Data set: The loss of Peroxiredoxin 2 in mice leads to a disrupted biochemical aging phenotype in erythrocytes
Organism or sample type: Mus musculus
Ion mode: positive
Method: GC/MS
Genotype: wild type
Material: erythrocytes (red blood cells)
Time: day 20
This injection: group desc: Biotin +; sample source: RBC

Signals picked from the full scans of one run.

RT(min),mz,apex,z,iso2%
5.79,188.0,1.1e5,-,-
5.79,206.1,9.4e4,-,-
5.79,193.1,7.0e4,-,-
5.79,133.0,8.6e4,-,-
5.79,209.1,8.2e4,-,-
5.79,65.8,6.7e4,-,-
5.79,87.1,6.6e4,-,-
5.79,189.2,6.5e4,-,-
5.79,282.2,6.3e4,-,-
5.80,188.2,1.5e5,-,-
5.80,103.2,6.7e4,-,-
5.81,59.0,8.2e4,-,-
5.81,253.1,6.6e4,-,-
5.82,206.1,7.2e4,-,-
5.82,172.7,7.2e4,-,-
5.82,96.1,6.6e4,-,-
5.83,192.2,1.2e5,-,-
5.86,120.0,9.5e4,-,-
5.88,193.1,7.1e4,-,-
5.90,146.2,8.9e4,-,-
5.92,133.1,8.0e4,-,-
5.93,189.2,8.3e4,-,-
5.93,204.9,6.5e4,-,-
5.95,76.6,9.2e4,-,-
5.96,59.1,7.9e4,-,-
5.99,72.2,2.3e5,-,-
5.99,99.0,1.4e5,-,-
5.99,65.9,1.3e5,-,-
5.99,59.1,1.1e5,-,-
5.99,76.1,1.1e5,-,-
5.99,149.2,1.0e5,-,-
5.99,172.1,9.5e4,-,-
5.99,206.3,8.0e4,-,-
5.99,170.3,7.3e4,-,-
5.99,173.2,7.2e4,-,-
5.99,66.4,6.6e4,-,-
5.99,74.2,2.3e5,-,-
5.99,130.1,1.4e5,-,-
5.99,78.1,1.0e5,-,-
5.99,131.1,8.8e4,-,-
5.99,132.1,8.0e4,-,-
5.99,99.9,7.2e4,-,-
5.99,187.4,6.5e4,-,-
5.99,341.1,5.9e4,-,-
5.99,74.0,1.8e5,-,-
5.99,71.2,9.9e4,-,-
5.99,86.1,8.5e4,-,-
6.00,100.2,9.2e4,-,-
6.00,133.1,9.9e4,-,-
6.01,68.8,8.8e4,-,-
6.01,120.0,7.5e4,-,-
6.02,66.1,6.9e4,-,-
6.03,188.1,1.1e5,-,-
6.04,179.1,9.5e4,1,-
6.04,163.0,9.0e4,-,-
6.04,206.4,8.4e4,-,-
6.04,123.0,8.0e4,-,-
6.07,146.1,6.6e4,-,-
6.08,132.8,7.9e4,-,-
6.09,96.3,5.9e4,-,-
6.09,190.9,8.1e4,-,-
6.10,55.2,5.9e4,-,-
6.11,188.3,1.1e5,-,-
6.11,145.3,6.0e4,-,-
6.13,128.0,1.6e5,-,-
6.13,142.6,6.6e4,-,-
6.14,100.1,2.2e5,-,-
6.14,144.4,6.8e4,-,-
6.14,114.1,6.5e4,-,-
6.14,57.2,5.9e4,-,-
6.14,96.1,9.6e4,-,-
6.15,128.3,1.1e5,-,-
6.15,196.3,8.7e4,-,-
6.18,145.8,1.8e5,-,-
6.18,130.3,2.5e5,-,-
6.18,188.0,2.4e5,-,-
6.18,291.1,1.6e5,-,-
6.18,290.4,1.5e5,-,-
6.18,88.1,1.1e5,-,-
6.18,186.3,9.4e4,-,-
6.18,306.4,6.8e4,-,-
6.18,126.9,5.9e4,-,-
6.19,166.0,2.6e5,-,-
6.19,197.1,2.5e5,-,-
6.19,286.9,2.4e5,-,-
6.19,85.1,2.1e5,-,-
6.19,176.3,2.0e5,-,-
6.19,114.0,2.0e5,-,-
6.19,309.2,1.9e5,-,-
6.19,289.7,1.9e5,-,-
6.19,288.9,1.7e5,-,-
6.19,106.0,1.7e5,-,-
6.19,101.9,1.5e5,-,-
6.19,175.1,1.4e5,-,-
6.19,304.9,1.3e5,-,-
6.19,66.1,1.3e5,-,-
6.19,128.9,1.3e5,-,-
6.19,256.1,1.2e5,-,-
6.19,143.1,1.2e5,-,-
6.19,184.2,1.2e5,-,-
